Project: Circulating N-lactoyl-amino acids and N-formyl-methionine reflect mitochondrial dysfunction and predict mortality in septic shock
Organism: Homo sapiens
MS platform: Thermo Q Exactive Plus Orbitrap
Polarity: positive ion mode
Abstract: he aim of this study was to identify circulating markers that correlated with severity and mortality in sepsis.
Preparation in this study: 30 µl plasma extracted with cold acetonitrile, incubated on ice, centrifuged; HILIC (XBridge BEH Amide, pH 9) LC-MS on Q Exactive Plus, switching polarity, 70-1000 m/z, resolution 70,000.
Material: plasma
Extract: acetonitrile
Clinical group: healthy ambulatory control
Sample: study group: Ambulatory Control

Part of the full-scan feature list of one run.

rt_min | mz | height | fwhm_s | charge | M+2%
5.01 | 256.300 | 1.0e5 | 44 | - | -
5.03 | 116.029 | 1.1e6 | 9 | - | -
5.03 | 233.063 | 1.1e6 | 7 | - | -
5.03 | 197.090 | 8.5e5 | 5 | - | -
5.03 | 167.031 | 8.2e5 | 9 | - | -
5.03 | 84.081 | 7.3e5 | 9 | - | -
5.03 | 116.079 | 7.3e5 | 8 | - | -
5.03 | 316.982 | 6.3e5 | 8 | - | -
5.03 | 167.074 | 6.3e5 | 10 | - | -
5.03 | 188.176 | 6.1e5 | 35 | - | -
5.03 | 116.055 | 5.6e5 | 6 | - | -
5.03 | 251.136 | 4.0e5 | 5 | - | -
5.03 | 252.115 | 3.2e5 | 5 | - | -
5.03 | 410.064 | 3.0e5 | 5 | - | -
5.03 | 95.060 | 2.6e5 | 6 | - | -
5.03 | 419.103 | 2.0e5 | 5 | - | -
5.03 | 171.981 | 1.2e5 | 12 | - | -
5.03 | 216.009 | 1.0e5 | 7 | - | -
5.05 | 204.030 | 9.8e5 | 7 | - | -
5.05 | 231.134 | 8.2e5 | 5 | - | -
5.05 | 408.074 | 2.6e5 | 5 | - | -
5.05 | 430.161 | 1.8e5 | 7 | - | -
5.05 | 501.198 | 1.6e5 | 9 | - | -
5.05 | 185.092 | 1.3e5 | 5 | - | -
5.05 | 330.098 | 1.2e5 | 7 | - | -
5.05 | 166.081 | 9.2e4 | 12 | - | -
5.07 | 199.069 | 5.7e5 | 6 | - | -
5.07 | 115.392 | 3.9e5 | 10 | - | -
5.07 | 116.755 | 3.7e5 | 10 | - | -
5.07 | 288.155 | 3.2e5 | 3 | - | -
5.07 | 217.056 | 2.3e5 | 5 | - | -
5.07 | 158.092 | 2.0e5 | 6 | - | -
5.07 | 402.146 | 1.7e5 | 10 | - | -
5.07 | 150.000 | 1.6e5 | 18 | - | -
5.07 | 388.132 | 1.5e5 | 6 | - | -
5.07 | 71.062 | 1.1e5 | 7 | - | -
5.07 | 101.071 | 9.7e4 | 40 | - | -
5.07 | 74.024 | 6.0e4 | 17 | - | -
5.09 | 397.122 | 1.2e6 | 17 | - | -
5.09 | 535.174 | 1.0e6 | 6 | 1 | -
5.09 | 391.102 | 9.1e5 | 16 | 1 | -
5.09 | 403.142 | 5.7e5 | 16 | - | -
5.09 | 227.083 | 4.6e5 | 7 | - | -
5.09 | 221.063 | 3.7e5 | 16 | - | -
5.09 | 98.060 | 2.4e5 | 8 | - | -
5.09 | 176.128 | 2.0e5 | 7 | - | -
5.09 | 158.081 | 2.0e5 | 12 | - | -
5.09 | 359.135 | 1.8e5 | 9 | - | -
5.09 | 124.043 | 1.7e5 | 6 | - | -
5.09 | 98.035 | 1.6e5 | 5 | - | -
5.09 | 71.073 | 1.4e5 | 5 | - | -
5.09 | 394.153 | 1.4e5 | 8 | - | -
5.09 | 517.131 | 1.4e5 | 9 | - | -
5.09 | 126.055 | 1.3e5 | 19 | - | -
5.09 | 225.068 | 1.2e5 | 6 | - | -
5.10 | 116.056 | 6.1e5 | 7 | - | -
5.10 | 118.122 | 5.2e5 | 9 | - | -
5.10 | 157.097 | 4.6e5 | 12 | - | -
5.10 | 249.096 | 2.7e5 | 14 | - | -
5.10 | 116.086 | 2.4e5 | 12 | - | -
5.10 | 390.105 | 2.1e5 | 16 | - | -
5.10 | 187.071 | 2.0e5 | 5 | - | -
5.10 | 176.092 | 1.8e5 | 7 | - | -
5.10 | 547.103 | 1.1e5 | 9 | - | -
5.10 | 314.147 | 8.6e4 | 8 | - | -
5.10 | 230.114 | 6.4e4 | 7 | - | -
5.12 | 380.207 | 1.0e6 | 6 | 1 | -
5.12 | 240.095 | 5.1e5 | 5 | - | -
5.12 | 169.058 | 3.9e5 | 6 | - | -
5.12 | 150.077 | 3.8e5 | 6 | - | -
5.12 | 88.039 | 3.1e5 | 10 | - | -
5.12 | 86.060 | 3.1e5 | 21 | - | -
5.12 | 243.095 | 2.7e5 | 3 | - | -
5.12 | 123.044 | 2.1e5 | 10 | - | -
5.12 | 220.118 | 1.8e5 | 5 | - | -
5.12 | 136.043 | 1.2e5 | 10 | - | -
5.12 | 203.069 | 1.2e5 | 13 | - | -
5.12 | 120.012 | 1.1e5 | 7 | - | -
5.12 | 128.107 | 8.7e4 | 19 | - | -
5.12 | 187.108 | 8.3e4 | 13 | - | -
5.12 | 254.066 | 7.5e4 | 7 | - | -
5.12 | 483.147 | 7.5e4 | 8 | - | -
5.12 | 89.035 | 5.1e4 | 14 | - | -
5.14 | 117.068 | 1.0e6 | 7 | - | -
5.14 | 150.058 | 3.9e5 | 6 | - | -
5.14 | 456.223 | 3.7e5 | 6 | 1 | -
5.14 | 415.241 | 3.3e5 | 6 | 2 | -
5.14 | 87.044 | 3.2e5 | 6 | - | -
5.14 | 270.131 | 2.9e5 | 5 | - | -
5.14 | 218.114 | 2.0e5 | 6 | - | -
5.14 | 398.125 | 1.1e5 | 15 | - | -
5.14 | 217.118 | 1.1e5 | 9 | - | -
5.14 | 288.040 | 8.9e4 | 5 | - | -
5.14 | 209.089 | 8.7e4 | 9 | - | -
5.14 | 95.049 | 6.5e4 | 6 | - | -
5.16 | 188.128 | 1.0e6 | 8 | 1 | -
5.16 | 177.033 | 7.4e5 | 5 | - | -
5.16 | 119.016 | 7.4e5 | 8 | - | -
5.16 | 165.055 | 5.8e5 | 12 | 1 | -
5.16 | 203.114 | 4.0e5 | 6 | - | -
5.16 | 451.100 | 3.0e5 | 6 | - | -
5.16 | 395.134 | 2.4e5 | 5 | - | -
5.16 | 197.053 | 2.3e5 | 15 | - | -
5.16 | 120.081 | 1.9e5 | 14 | - | -
5.16 | 339.038 | 1.8e5 | 12 | - | -
5.16 | 457.108 | 1.7e5 | 7 | - | -
5.16 | 123.055 | 1.7e5 | 5 | - | -
5.16 | 246.145 | 1.6e5 | 5 | - | -
5.16 | 392.166 | 1.5e5 | 9 | - | -
5.16 | 337.142 | 1.4e5 | 15 | - | -
5.16 | 415.132 | 1.4e5 | 10 | - | -
5.16 | 115.050 | 1.2e5 | 14 | - | -
5.16 | 133.032 | 1.1e5 | 8 | - | -
5.16 | 119.049 | 1.0e5 | 10 | - | -
5.16 | 196.082 | 9.9e4 | 8 | - | -
5.16 | 133.061 | 9.1e4 | 12 | - | -
5.16 | 206.122 | 8.9e4 | 10 | - | -
5.16 | 224.113 | 8.8e4 | 15 | - | -
5.16 | 238.074 | 7.9e4 | 7 | - | -
5.16 | 116.107 | 6.5e4 | 14 | - | -
5.16 | 205.138 | 4.9e4 | 6 | - | -
5.18 | 312.111 | 1.0e6 | 5 | - | -
5.18 | 89.042 | 9.1e5 | 7 | - | -
5.18 | 145.050 | 9.1e5 | 7 | - | -
5.18 | 151.070 | 7.7e5 | 6 | - | -
5.18 | 318.131 | 7.1e5 | 5 | - | -
5.18 | 136.076 | 6.6e5 | 10 | 1 | -
5.18 | 393.228 | 6.0e5 | 5 | 2 | -
5.18 | 162.076 | 5.8e5 | 15 | - | -
5.18 | 317.056 | 5.2e5 | 19 | 1 | -
5.18 | 97.028 | 4.6e5 | 7 | - | -
5.18 | 163.060 | 4.6e5 | 7 | - | -
5.18 | 102.045 | 4.5e5 | 7 | - | -
5.18 | 127.039 | 4.3e5 | 8 | - | -
5.18 | 145.061 | 3.9e5 | 6 | - | -
5.18 | 168.096 | 3.6e5 | 10 | 1 | -
5.18 | 133.059 | 3.0e5 | 7 | - | -
5.18 | 130.050 | 2.9e5 | 20 | - | -
5.18 | 169.080 | 2.6e5 | 6 | - | -
5.18 | 144.066 | 2.3e5 | 9 | - | -
5.18 | 768.423 | 2.1e5 | 5 | - | -
5.18 | 175.071 | 1.9e5 | 5 | - | -
5.18 | 109.029 | 1.6e5 | 8 | - | -
5.18 | 371.125 | 1.5e5 | 5 | - | -
5.18 | 365.105 | 1.5e5 | 7 | - | -
5.18 | 185.104 | 1.3e5 | 8 | - | -
5.18 | 115.049 | 1.3e5 | 6 | - | -
5.18 | 150.086 | 1.2e5 | 8 | - | -
5.18 | 184.133 | 1.1e5 | 6 | - | -
5.18 | 160.060 | 1.1e5 | 10 | - | -
5.18 | 386.146 | 9.9e4 | 7 | - | -
5.18 | 525.121 | 9.6e4 | 10 | - | -
5.18 | 291.119 | 9.3e4 | 8 | - | -
5.18 | 178.071 | 7.8e4 | 7 | - | -
5.18 | 99.044 | 7.4e4 | 10 | - | -
5.18 | 97.040 | 7.2e4 | 18 | - | -
5.18 | 591.314 | 7.2e4 | 5 | - | -
5.18 | 113.071 | 6.2e4 | 13 | - | -
5.20 | 165.064 | 1.0e6 | 6 | - | -
5.20 | 371.215 | 1.0e6 | 6 | 2 | -
5.20 | 174.113 | 6.2e5 | 7 | - | -
5.20 | 724.396 | 5.2e5 | 5 | - | -
5.20 | 281.164 | 2.3e5 | 6 | - | -
5.20 | 239.106 | 2.0e5 | 10 | - | -
5.20 | 85.040 | 1.8e5 | 81 | - | -
5.20 | 97.076 | 1.7e5 | 6 | - | -
5.20 | 269.075 | 1.4e5 | 6 | - | -
5.20 | 162.022 | 1.1e5 | 10 | - | -
5.20 | 519.101 | 1.1e5 | 8 | - | -
5.20 | 421.152 | 9.8e4 | 6 | - | -
5.20 | 408.180 | 8.6e4 | 9 | - | -
5.20 | 96.044 | 7.3e4 | 13 | - | -
5.20 | 109.060 | 7.3e4 | 6 | - | -
5.20 | 199.181 | 5.7e4 | 13 | - | -
5.20 | 201.485 | 4.8e4 | 5 | - | -
5.22 | 80.050 | 5.8e5 | 30 | - | -
5.22 | 487.121 | 5.0e5 | 4 | - | -
5.22 | 482.166 | 3.3e5 | 5 | - | -
5.22 | 285.116 | 3.0e5 | 6 | - | -
5.22 | 104.074 | 2.8e5 | 4 | - | -
5.22 | 193.021 | 2.3e5 | 6 | - | -
5.22 | 188.092 | 1.9e5 | 9 | - | -
5.22 | 144.982 | 1.9e5 | 22 | - | -
5.22 | 218.139 | 1.5e5 | 5 | - | -
5.22 | 203.102 | 1.4e5 | 12 | - | -
5.22 | 74.060 | 1.3e5 | 16 | - | -
5.22 | 409.112 | 1.1e5 | 9 | - | -
5.22 | 187.079 | 1.0e5 | 12 | - | -
5.22 | 180.069 | 6.6e4 | 8 | - | -
5.24 | 201.031 | 8.6e5 | 5 | - | -
5.24 | 80.948 | 6.2e5 | 10 | - | -
5.24 | 349.202 | 5.2e5 | 5 | 2 | -
5.24 | 142.086 | 3.5e5 | 8 | - | -
5.24 | 259.005 | 3.0e5 | 4 | - | -
5.24 | 179.049 | 2.6e5 | 5 | - | -
5.24 | 82.945 | 2.5e5 | 10 | - | -
5.24 | 261.088 | 2.2e5 | 16 | - | -
5.24 | 283.140 | 1.7e5 | 6 | - | -
5.24 | 386.124 | 1.4e5 | 9 | - | -
5.24 | 195.074 | 1.4e5 | 6 | - | -
